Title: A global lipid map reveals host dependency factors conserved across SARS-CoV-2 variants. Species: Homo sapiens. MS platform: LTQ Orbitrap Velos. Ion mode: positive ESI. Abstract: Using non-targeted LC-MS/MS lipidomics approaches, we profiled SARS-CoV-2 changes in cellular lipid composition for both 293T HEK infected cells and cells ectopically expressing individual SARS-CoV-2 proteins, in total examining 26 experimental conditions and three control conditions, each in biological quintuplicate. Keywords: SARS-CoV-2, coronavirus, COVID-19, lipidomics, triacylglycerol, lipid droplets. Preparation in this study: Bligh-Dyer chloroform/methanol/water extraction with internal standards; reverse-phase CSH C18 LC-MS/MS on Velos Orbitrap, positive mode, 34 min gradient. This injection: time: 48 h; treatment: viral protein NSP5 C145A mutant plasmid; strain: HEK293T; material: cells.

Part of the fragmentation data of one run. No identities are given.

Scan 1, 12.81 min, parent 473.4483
(184.0178, 45)|(210.8868, 86)|(281.2001, 54)|(295.2112, 58)|(307.2655, 79)
(311.2290, 54)|(323.1219, 82)|(329.0635, 51)|(361.2144, 228)|(374.2698, 67)
(379.2215, 43)|(386.3557, 46)|(388.9531, 107)|(399.4232, 47)|(401.1764, 60)
(403.2667, 49)|(408.7244, 61)|(411.9577, 40)|(412.7130, 70)|(413.4114, 74)
(415.4447, 138)|(416.3340, 113)|(417.2942, 999)|(417.9183, 89)|(441.2345, 122)
(442.3522, 46)|(455.4415, 467)|(456.3428, 405)

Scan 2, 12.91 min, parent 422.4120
(131.0283, 78)|(154.9969, 192)|(164.1860, 90)|(222.2552, 83)|(230.2798, 109)
(236.1871, 74)|(239.2004, 167)|(255.1133, 120)|(268.2641, 48)|(297.3262, 72)
(307.1811, 162)|(317.2698, 66)|(337.0947, 156)|(339.2225, 209)|(347.3520, 202)
(350.2816, 64)|(362.2385, 323)|(363.3356, 188)|(364.9101, 409)|(379.1874, 62)
(380.3494, 143)|(384.2630, 113)|(391.3520, 125)|(395.4760, 194)|(402.3578, 104)
(404.4883, 999)|(405.3419, 690)|(407.9385, 299)

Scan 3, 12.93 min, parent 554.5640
(453.5197, 999)|(496.3945, 51)|(536.6011, 263)|(537.5135, 205)

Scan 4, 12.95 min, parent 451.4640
(179.0388, 180)|(237.1972, 83)|(240.2570, 188)|(251.2658, 124)|(281.3412, 98)
(292.9643, 101)|(303.1033, 113)|(310.3014, 139)|(311.3439, 87)|(320.2952, 72)
(321.3426, 144)|(345.3411, 71)|(355.4259, 146)|(363.2580, 73)|(367.3394, 120)
(369.3542, 308)|(377.2452, 145)|(391.3503, 209)|(392.3925, 101)|(393.3666, 114)
(397.4677, 101)|(403.3671, 108)|(410.3003, 122)|(419.3612, 177)|(420.3135, 180)
(433.3705, 999)|(434.4145, 89)|(435.0883, 212)

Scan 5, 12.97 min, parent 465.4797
(161.1198, 50)|(171.2064, 46)|(172.1968, 50)|(197.1136, 79)|(251.2839, 78)
(315.3868, 54)|(377.3939, 48)|(378.3148, 146)|(382.2845, 86)|(383.2969, 215)
(390.7301, 97)|(397.0232, 60)|(405.3604, 288)|(406.1022, 83)|(407.3333, 273)
(408.4834, 67)|(421.2708, 68)|(434.2537, 61)|(437.2343, 71)|(447.4366, 999)
(448.3440, 191)

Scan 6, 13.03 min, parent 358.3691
(106.0742, 322)|(115.0905, 160)|(136.1474, 43)|(137.0189, 42)|(251.7773, 61)
(266.3160, 189)|(272.2783, 52)|(284.1793, 93)|(297.3157, 78)|(312.2576, 61)
(339.3392, 157)|(340.3121, 999)|(341.2841, 163)|(343.3223, 56)|(358.3640, 646)

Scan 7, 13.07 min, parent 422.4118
(105.0342, 128)|(109.1213, 50)|(154.8614, 312)|(171.0621, 124)|(186.1289, 92)
(188.0601, 61)|(193.0640, 80)|(213.0241, 61)|(240.1595, 93)|(254.1261, 113)
(255.2869, 304)|(258.0659, 164)|(267.2775, 157)|(281.1785, 51)|(285.3250, 102)
(296.0999, 106)|(315.3087, 64)|(323.3468, 50)|(336.9778, 110)|(340.9710, 435)
(348.3538, 70)|(352.1528, 163)|(372.7962, 49)|(383.3143, 178)|(387.0007, 49)
(394.3433, 61)|(404.4068, 999)|(405.4119, 496)

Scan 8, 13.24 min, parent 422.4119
(110.0914, 82)|(128.0895, 98)|(139.8476, 243)|(155.1160, 113)|(179.0300, 115)
(200.2102, 299)|(223.1180, 124)|(246.9779, 113)|(262.1080, 103)|(267.1878, 88)
(272.1448, 148)|(322.2178, 107)|(324.1800, 89)|(330.0612, 105)|(337.1729, 92)
(340.3353, 408)|(340.9471, 77)|(362.3645, 142)|(363.1568, 121)|(364.3930, 812)
(370.1821, 125)|(377.3814, 87)|(380.3207, 88)|(392.2469, 272)|(394.4174, 170)
(403.3566, 93)|(404.4270, 999)|(405.2950, 982)

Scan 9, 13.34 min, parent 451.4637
(247.0061, 45)|(268.2828, 152)|(269.3134, 267)|(291.3474, 115)|(293.2856, 95)
(301.2459, 65)|(305.1356, 47)|(313.2925, 56)|(323.1450, 53)|(369.2076, 245)
(370.4255, 76)|(371.4206, 49)|(381.3786, 89)|(385.3884, 84)|(387.4651, 54)
(393.3991, 57)|(407.1754, 63)|(419.4222, 59)|(433.3472, 999)|(434.0320, 111)

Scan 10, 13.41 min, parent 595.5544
(240.2268, 816)|(253.2841, 594)|(268.2872, 999)|(271.2732, 611)|(281.2987, 656)
(299.3136, 792)|(367.3572, 44)|(368.3768, 258)|(395.4022, 55)|(396.3391, 195)

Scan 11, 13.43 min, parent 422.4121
(147.1556, 158)|(155.0745, 128)|(254.0269, 155)|(264.2909, 53)|(282.0478, 103)
(285.3381, 101)|(291.2558, 61)|(295.0423, 59)|(310.2827, 62)|(319.3601, 104)
(336.9379, 43)|(338.0365, 62)|(340.3135, 380)|(341.2058, 107)|(351.8621, 40)
(354.2387, 117)|(362.1479, 234)|(363.7775, 73)|(365.3047, 103)|(376.4442, 84)
(378.1695, 96)|(389.8492, 163)|(394.3902, 260)|(404.4112, 999)|(405.4890, 834)

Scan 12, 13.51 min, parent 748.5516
(183.9956, 999)|(476.4001, 387)|(494.3197, 918)|(504.3553, 477)|(522.3168, 684)
(690.6949, 53)|(705.5754, 50)|(730.6109, 338)|(731.5793, 729)

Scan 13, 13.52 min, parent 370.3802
(227.0821, 999)|(296.2614, 40)|(311.3699, 194)|(326.4011, 41)|(352.3604, 787)
(353.2940, 407)

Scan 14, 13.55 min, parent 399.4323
(104.1365, 167)|(172.9323, 146)|(174.9181, 137)|(178.9916, 175)|(182.1524, 173)
(199.0736, 434)|(209.8544, 147)|(213.0550, 255)|(256.2242, 177)|(293.2558, 149)
(322.3979, 149)|(338.3438, 274)|(339.3451, 999)

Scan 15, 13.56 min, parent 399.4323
(129.0287, 91)|(133.0564, 45)|(173.0827, 44)|(199.1255, 262)|(213.1597, 64)
(255.2919, 429)|(265.1671, 62)|(273.2183, 67)|(299.1871, 999)|(300.1041, 108)
(313.3626, 101)|(315.2598, 50)|(333.3427, 142)|(337.3561, 103)|(341.4049, 49)
(368.4310, 55)|(381.4404, 360)

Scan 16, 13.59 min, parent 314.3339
(81.0573, 108)|(83.0967, 43)|(110.0599, 55)|(125.1620, 59)|(222.2118, 54)
(240.2026, 57)|(258.1734, 176)|(268.3048, 379)|(269.3276, 999)|(286.3583, 74)
(296.2906, 203)

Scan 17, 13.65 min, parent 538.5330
(240.2074, 948)|(241.2362, 41)|(254.2431, 84)|(268.2551, 999)|(271.2457, 530)
(282.2137, 58)|(299.2582, 696)|(480.4654, 54)|(505.1020, 90)|(520.4183, 86)
(521.1752, 131)

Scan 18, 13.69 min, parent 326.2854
(88.0708, 50)|(102.1112, 76)|(110.0160, 214)|(112.0504, 112)|(137.0702, 170)
(181.1789, 180)|(183.0660, 795)|(187.1433, 89)|(202.1208, 62)|(226.2385, 117)
(231.2491, 278)|(239.1177, 41)|(251.1566, 641)|(258.2091, 266)|(259.1922, 134)
(266.2993, 147)|(267.1436, 520)|(280.3179, 129)|(284.2171, 157)|(290.2455, 584)
(294.1011, 110)|(298.2681, 136)|(309.3604, 999)

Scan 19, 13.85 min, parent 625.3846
(337.2735, 41)|(338.2866, 65)|(339.3250, 163)|(340.4100, 72)|(341.3719, 69)
(464.2004, 999)|(543.3375, 46)|(567.6178, 55)|(607.6078, 110)

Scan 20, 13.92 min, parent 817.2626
(283.2422, 162)|(346.3253, 60)|(418.2571, 84)|(433.2727, 501)|(435.6892, 106)
(437.5076, 62)|(460.8903, 70)|(485.3787, 107)|(501.4306, 78)|(505.3397, 298)
(513.4946, 70)|(599.3445, 63)|(619.5841, 106)|(631.7332, 156)|(707.5141, 69)
(709.9418, 61)|(729.5745, 87)|(734.9692, 126)|(735.6971, 76)|(749.3185, 81)
(757.4609, 382)|(758.7697, 183)|(773.1093, 70)|(781.4412, 71)|(789.7416, 61)
(798.9700, 280)|(799.7047, 999)|(800.7725, 220)

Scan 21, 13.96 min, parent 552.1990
(151.0708, 87)|(237.0963, 104)|(252.2859, 170)|(256.3098, 84)|(285.3090, 107)
(292.2814, 141)|(370.1561, 104)|(380.3555, 81)|(385.3358, 110)|(390.4796, 92)
(410.2772, 67)|(451.1515, 69)|(454.2259, 73)|(473.4316, 259)|(476.0533, 65)
(487.3618, 66)|(490.4622, 68)|(494.5464, 105)|(495.2633, 113)|(496.2125, 79)
(510.3914, 88)|(516.4030, 68)|(517.5414, 78)|(533.6461, 316)|(534.4595, 507)
(535.4051, 999)|(542.8962, 238)|(543.5247, 96)

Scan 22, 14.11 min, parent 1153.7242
(577.1408, 737)|(689.7092, 257)|(810.6091, 541)|(820.7038, 539)|(844.1603, 85)
(864.2932, 275)|(875.5353, 650)|(900.9130, 390)|(925.5327, 251)|(960.3888, 342)
(987.8356, 499)|(1019.5576, 210)|(1035.7042, 338)|(1036.5397, 493)|(1045.6189, 68)
(1051.6418, 387)|(1068.3065, 228)|(1072.2407, 60)|(1092.3768, 94)|(1093.4011, 999)
(1095.7408, 425)|(1106.9697, 121)|(1109.7094, 66)|(1121.8892, 453)|(1123.0049, 347)

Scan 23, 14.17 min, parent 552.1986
(114.8977, 776)|(159.8025, 847)|(160.9737, 686)|(165.0318, 773)|(175.7959, 900)
(175.8834, 917)|(191.8421, 852)|(204.8094, 858)|(218.2388, 874)|(301.2980, 966)
(301.3372, 853)|(327.2982, 981)|(471.2474, 999)

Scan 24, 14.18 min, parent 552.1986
(151.1362, 62)|(206.0596, 60)|(221.1977, 506)|(249.2787, 66)|(341.2985, 77)
(345.8628, 66)|(355.1738, 159)|(371.2572, 999)|(384.3937, 59)|(385.3341, 72)
(424.4319, 94)|(434.9626, 56)|(445.2131, 894)|(452.8767, 80)|(466.2978, 156)
(470.4840, 122)|(473.5107, 73)|(478.2036, 59)|(479.5031, 55)|(482.4534, 232)
(494.2499, 63)|(496.3650, 73)|(505.9283, 62)|(506.7562, 71)|(520.8225, 137)
(533.5629, 125)|(534.6772, 482)|(535.5839, 781)

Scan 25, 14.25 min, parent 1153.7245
(329.2271, 349)|(581.3770, 614)|(648.3666, 315)|(662.7459, 704)|(671.5567, 624)
(684.6786, 227)|(689.7594, 399)|(715.5936, 665)|(725.5327, 271)|(770.5427, 551)
(779.4452, 317)|(846.6189, 311)|(849.5761, 333)|(850.2351, 560)|(868.6617, 385)
(885.7349, 416)|(889.7374, 418)|(952.9172, 689)|(973.6330, 670)|(975.1351, 311)
(1015.9083, 284)|(1046.7889, 544)|(1071.0824, 770)|(1077.7838, 431)|(1117.6364, 546)
(1122.5404, 621)|(1135.6115, 999)|(1136.3673, 383)

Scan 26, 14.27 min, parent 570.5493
(123.0943, 44)|(134.9820, 74)|(149.1349, 58)|(151.0355, 65)|(172.1296, 44)
(207.0764, 51)|(225.1816, 467)|(254.2832, 179)|(268.3160, 56)|(272.2794, 999)
(299.3053, 46)|(328.3939, 112)|(346.3091, 40)|(371.2519, 67)|(496.6659, 97)
(512.4424, 192)|(552.5464, 74)|(553.4706, 148)

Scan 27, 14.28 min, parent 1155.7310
(445.3567, 117)|(473.2155, 466)|(515.4206, 124)|(542.1926, 217)|(589.5862, 140)
(699.8062, 143)|(704.7868, 206)|(798.0476, 168)|(845.6079, 245)|(853.5132, 98)
(883.6877, 136)|(891.8902, 117)|(919.2773, 137)|(947.6913, 151)|(963.5981, 181)
(979.7084, 143)|(992.6052, 120)|(1034.8561, 117)|(1036.9744, 99)|(1049.4241, 107)
(1071.1078, 186)|(1079.6013, 170)|(1095.6222, 121)|(1112.9792, 367)|(1113.9033, 308)
(1124.0354, 233)|(1137.9138, 999)|(1146.9800, 342)

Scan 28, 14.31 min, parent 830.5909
(184.0110, 71)|(236.1722, 102)|(366.2892, 130)|(425.4382, 69)|(493.3694, 70)
(494.2012, 98)|(524.5847, 235)|(553.2899, 80)|(570.4540, 999)|(571.4701, 751)
(623.7060, 124)|(645.6613, 556)|(646.7297, 75)|(660.6032, 105)|(713.3603, 68)
(732.5168, 71)|(743.5100, 198)|(745.5526, 136)|(748.3525, 164)|(749.0278, 113)
(770.2625, 231)|(770.9443, 239)|(771.7465, 343)|(772.6813, 111)|(775.6855, 109)
(799.6559, 121)|(812.5650, 664)|(813.4291, 148)

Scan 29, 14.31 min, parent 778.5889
(183.9954, 999)|(185.0046, 194)|(185.9887, 105)

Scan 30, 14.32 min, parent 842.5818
(184.0009, 77)|(282.9741, 310)|(314.1383, 84)|(441.2109, 98)|(459.3843, 456)
(463.3425, 879)|(464.2418, 89)|(481.3662, 638)|(485.2691, 426)|(486.2334, 187)
(487.2571, 813)|(487.9653, 94)|(505.3336, 975)|(511.1655, 163)|(657.7059, 180)
(698.4980, 131)|(729.6445, 110)|(741.6094, 228)|(755.5417, 136)|(760.5536, 167)
(769.7551, 76)|(779.6577, 124)|(782.5693, 319)|(783.5134, 464)|(809.0807, 132)
(812.9549, 110)|(824.7019, 342)|(825.5660, 999)

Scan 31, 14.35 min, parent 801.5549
(146.9821, 87)|(184.0741, 999)|(185.0779, 128)|(219.1759, 187)|(435.2517, 41)
(514.3702, 52)|(526.9749, 47)|(617.5074, 85)|(618.5054, 240)|(633.3342, 44)
(755.8019, 46)

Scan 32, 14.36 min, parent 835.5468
(120.9666, 94)|(168.0274, 252)|(266.0045, 999)|(570.5490, 295)|(592.5299, 54)

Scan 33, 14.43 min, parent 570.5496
(123.0922, 66)|(135.0571, 98)|(137.1464, 67)|(149.0572, 41)|(268.3281, 73)
(272.2793, 999)|(284.3458, 40)|(328.3759, 103)|(371.3280, 40)|(496.6551, 42)
(552.5602, 131)|(553.4590, 211)

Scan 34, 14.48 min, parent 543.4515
(316.2208, 129)|(317.3121, 21)|(344.2430, 167)|(345.3333, 33)|(525.3931, 23)
(543.4528, 999)

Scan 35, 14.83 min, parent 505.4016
(204.1342, 110)|(226.9116, 96)|(243.1974, 136)|(265.2249, 122)|(278.2854, 230)
(285.1803, 101)|(306.2667, 137)|(338.2027, 148)|(350.3894, 228)|(370.9053, 226)
(379.2771, 151)|(407.3685, 152)|(420.0512, 119)|(421.1008, 135)|(431.4513, 124)
(432.4381, 132)|(439.4618, 153)|(447.4752, 177)|(452.9847, 109)|(461.4738, 124)
(463.9220, 122)|(469.4134, 178)|(475.2164, 138)|(477.4102, 119)|(487.5387, 999)
(488.3865, 934)|(489.0984, 229)|(496.9818, 537)

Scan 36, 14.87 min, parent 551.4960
(121.0982, 120)|(122.1400, 73)|(123.1131, 161)|(124.1182, 90)|(125.1404, 83)
(135.0732, 147)|(136.1402, 69)|(137.1101, 170)|(137.9924, 77)|(149.1049, 125)
(150.1747, 52)|(151.0901, 68)|(164.1593, 66)|(209.1545, 51)|(219.2106, 296)
(221.2360, 121)|(237.2457, 999)|(238.2546, 811)|(239.2266, 744)|(240.2459, 552)
(241.2508, 81)|(266.2962, 83)|(293.3179, 60)|(294.3501, 169)|(298.3183, 52)
(477.5803, 106)|(495.0831, 186)|(533.6261, 99)

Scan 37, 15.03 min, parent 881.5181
(282.9822, 249)|(286.9614, 109)|(599.5215, 96)|(621.5052, 999)

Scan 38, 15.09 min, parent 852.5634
(99.9857, 61)|(99.9916, 53)|(123.0601, 57)|(146.9665, 61)|(184.0741, 750)
(236.8934, 66)|(240.7836, 77)|(247.0347, 70)|(264.0238, 74)|(274.6931, 55)
(286.9913, 999)|(287.0660, 74)|(358.3940, 66)|(377.2169, 58)|(437.2079, 132)
(512.5305, 62)|(574.2561, 58)|(663.9877, 57)|(684.6849, 59)|(757.5888, 65)
(765.4492, 141)

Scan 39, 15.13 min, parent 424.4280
(110.1126, 137)|(123.1090, 84)|(177.1569, 56)|(183.1874, 51)|(238.1387, 79)
(254.3010, 96)|(256.2754, 46)|(271.3371, 70)|(278.1930, 73)|(281.2823, 160)
(291.2498, 48)|(297.1893, 101)|(301.2441, 488)|(312.3314, 97)|(341.2910, 68)
(343.4269, 89)|(358.4436, 103)|(365.2936, 40)|(366.4368, 169)|(368.1920, 54)
(380.2868, 98)|(381.3970, 55)|(392.3442, 44)|(406.4506, 374)|(407.4284, 999)

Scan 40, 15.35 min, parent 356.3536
(88.0866, 41)|(272.2913, 43)|(296.6779, 71)|(330.1373, 57)|(338.3661, 999)
(339.3628, 44)|(356.3583, 619)

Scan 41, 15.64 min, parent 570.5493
(123.0418, 53)|(135.0361, 90)|(137.0604, 55)|(149.0796, 67)|(207.2280, 42)
(225.1202, 465)|(254.2832, 212)|(271.2943, 41)|(272.2744, 999)|(328.2970, 107)
(496.4444, 139)

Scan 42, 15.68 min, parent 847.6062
(222.0349, 181)|(283.0326, 535)|(284.1116, 167)|(285.0386, 308)|(459.3437, 819)
(489.5323, 159)|(505.3964, 166)|(506.2313, 203)|(507.3156, 332)|(509.3237, 999)
(519.3711, 170)|(565.3294, 534)|(570.7720, 165)|(584.0569, 186)|(585.5937, 185)
(587.3866, 223)|(604.5914, 404)|(649.5932, 226)|(662.7082, 156)|(735.3561, 179)
(746.6113, 283)|(749.6325, 191)|(765.4083, 281)|(789.4388, 338)|(809.4891, 206)
(828.8149, 370)|(829.6627, 535)|(830.6090, 330)

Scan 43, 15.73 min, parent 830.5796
(184.1270, 102)|(208.0058, 44)|(475.3672, 99)|(570.5357, 313)|(571.5580, 244)
(591.6221, 46)|(645.5850, 141)|(647.6099, 100)|(689.5536, 62)|(690.4523, 69)
(732.5494, 63)|(743.4725, 999)|(744.4326, 75)|(745.6580, 150)|(748.9377, 95)
(771.5211, 241)|(772.8095, 55)|(774.7100, 78)|(784.5292, 50)|(786.5859, 43)
(787.4618, 65)|(794.6210, 135)|(812.0412, 189)|(812.7991, 260)|(813.6083, 115)

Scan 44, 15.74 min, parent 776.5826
(184.0071, 396)|(504.3727, 407)|(522.3552, 999)|(717.4286, 231)|(758.5416, 60)
(759.6154, 79)

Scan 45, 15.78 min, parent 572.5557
(121.1219, 73)|(122.1162, 46)|(123.1635, 72)|(135.0611, 166)|(136.1356, 117)
(149.1572, 84)|(150.1301, 51)|(151.1366, 45)|(163.1613, 43)|(225.1419, 461)
(226.2037, 452)|(227.1721, 93)|(254.2985, 178)|(272.2936, 761)|(273.3048, 999)
(274.2957, 270)|(328.3970, 75)|(329.3560, 128)|(498.5835, 110)

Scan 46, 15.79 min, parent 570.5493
(121.1127, 42)|(123.1002, 48)|(135.1525, 89)|(137.1525, 44)|(149.1190, 62)
(207.2129, 44)|(225.2165, 396)|(272.3370, 999)|(496.5977, 102)

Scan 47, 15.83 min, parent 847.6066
(222.1211, 959)|(283.0792, 476)|(364.4219, 139)|(441.2642, 125)|(462.3331, 260)
(483.2846, 239)|(505.2751, 187)|(506.3743, 147)|(507.3223, 210)|(509.3538, 434)
(564.6191, 260)|(565.5198, 179)|(570.7662, 142)|(572.7906, 236)|(575.7012, 846)
(602.5994, 131)|(604.6285, 112)|(648.6091, 651)|(702.7891, 163)|(745.5583, 342)
(746.3929, 153)|(760.6721, 267)|(774.6231, 134)|(787.5703, 221)|(789.6055, 999)
(828.6973, 200)|(829.6993, 204)|(830.6656, 242)

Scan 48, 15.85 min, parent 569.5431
(120.9877, 63)|(123.0832, 59)|(135.0044, 73)|(149.0819, 71)|(151.1360, 45)
(207.2099, 57)|(225.1438, 447)|(253.1956, 200)|(271.2173, 999)|(327.3008, 114)
(341.3456, 49)|(383.3870, 74)|(401.3460, 40)|(495.4136, 143)|(569.5427, 84)

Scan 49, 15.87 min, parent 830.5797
(183.9639, 118)|(265.9214, 57)|(460.5320, 68)|(492.2043, 65)|(505.4628, 77)
(534.5018, 46)|(541.2027, 43)|(549.3260, 55)|(563.5250, 49)|(570.5715, 868)
(571.7062, 147)|(575.6080, 50)|(588.3808, 65)|(604.3567, 52)|(623.4068, 59)
(687.0410, 76)|(713.4744, 60)|(732.6846, 82)|(740.7458, 64)|(743.5671, 999)
(744.7359, 48)|(756.5966, 143)|(770.6161, 107)|(771.7476, 266)|(772.4778, 487)
(773.5323, 92)|(780.4346, 43)|(812.6505, 453)

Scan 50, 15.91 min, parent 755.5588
(95.0855, 45)|(123.1173, 45)|(184.0741, 999)|(185.0779, 132)|(272.2977, 52)
(299.2591, 66)|(346.3335, 52)|(359.3303, 55)|(570.5492, 930)

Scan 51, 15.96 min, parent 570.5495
(121.0955, 40)|(123.0468, 64)|(125.1224, 41)|(135.0870, 102)|(137.1211, 57)
(149.1634, 72)|(151.1400, 52)|(207.1692, 59)|(225.1554, 535)|(226.1635, 145)
(254.3085, 245)|(271.2485, 43)|(272.2892, 999)|(273.2928, 541)|(328.2987, 120)
(496.5672, 96)|(497.5888, 133)|(570.5432, 142)
